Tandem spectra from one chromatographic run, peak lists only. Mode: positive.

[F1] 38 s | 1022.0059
100.9971 (23%) | 501.3725 (28%) | 776.6113 (23%) | 783.5436 (28%) | 845.6408 (17%) | 847.4940 (16%) | 874.1402 (17%) | 943.9893 (100%) | 944.9716 (17%) | 945.9761 (21%)

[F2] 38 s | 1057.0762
136.0689 (100%) | 139.0805 (34%) | 484.9654 (40%) | 600.7905 (42%) | 742.2980 (35%) | 790.6354 (32%) | 850.5679 (29%) | 906.6145 (35%) | 912.6416 (34%) | 944.0009 (59%)

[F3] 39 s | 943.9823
399.9189 (32%) | 522.7284 (38%) | 685.4373 (36%) | 695.7940 (44%) | 723.1490 (38%) | 737.7000 (40%) | 766.2557 (42%) | 769.2338 (37%) | 820.6545 (38%) | 943.9782 (100%)

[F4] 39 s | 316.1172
135.1161 (36%) | 156.0094 (42%) | 167.0190 (35%) | 197.0854 (33%) | 216.1251 (35%) | 236.9653 (36%) | 255.8775 (36%) | 261.0646 (34%) | 262.0605 (100%) | 300.1027 (35%)

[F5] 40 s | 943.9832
401.8316 (49%) | 423.7356 (72%) | 479.1958 (46%) | 574.7667 (46%) | 630.9277 (88%) | 701.9658 (54%) | 704.2405 (100%) | 726.7348 (54%) | 727.7109 (52%) | 756.7313 (74%)

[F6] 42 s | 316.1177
91.0511 (44%) | 114.0099 (46%) | 138.9135 (45%) | 217.0353 (50%) | 225.0379 (48%) | 238.1185 (46%) | 260.0582 (72%) | 262.0558 (45%) | 272.0673 (48%) | 316.1171 (100%)

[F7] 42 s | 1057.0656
136.0675 (100%) | 157.0851 (39%) | 158.9667 (34%) | 364.4221 (67%) | 411.9448 (39%) | 449.4976 (39%) | 871.6387 (39%) | 912.4528 (40%) | 943.9944 (96%) | 944.9970 (64%)

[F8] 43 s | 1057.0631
79.0657 (24%) | 133.0326 (24%) | 136.0965 (40%) | 841.1589 (39%) | 842.0135 (23%) | 865.5908 (28%) | 944.0043 (100%) | 944.9953 (47%) | 945.0618 (26%) | 945.9431 (28%)

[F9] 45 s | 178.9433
101.0025 (100%) | 102.0016 (52%) | 103.0193 (14%) | 120.9551 (53%) | 160.1057 (42%)

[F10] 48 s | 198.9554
57.8946 (43%) | 101.9513 (42%) | 115.9748 (39%) | 131.9832 (36%) | 134.9386 (41%) | 138.9463 (100%) | 155.0908 (48%) | 157.9645 (34%) | 174.9645 (50%) | 175.9743 (38%)

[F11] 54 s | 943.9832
207.0925 (57%) | 302.7531 (42%) | 380.8429 (38%) | 433.5265 (58%) | 593.8040 (41%) | 801.6244 (49%) | 843.1752 (49%) | 895.9763 (52%) | 902.0406 (42%) | 943.9826 (100%)

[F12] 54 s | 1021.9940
100.9929 (29%) | 380.9090 (26%) | 686.5161 (32%) | 759.1588 (32%) | 875.9343 (26%) | 915.3536 (28%) | 943.7593 (26%) | 943.9762 (100%) | 945.0029 (28%) | 946.0109 (27%)

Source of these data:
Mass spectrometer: maXis
Run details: dose: 10 µM; extract: methanol; run type: standard
Study: NIH Pharmacologically Active Library
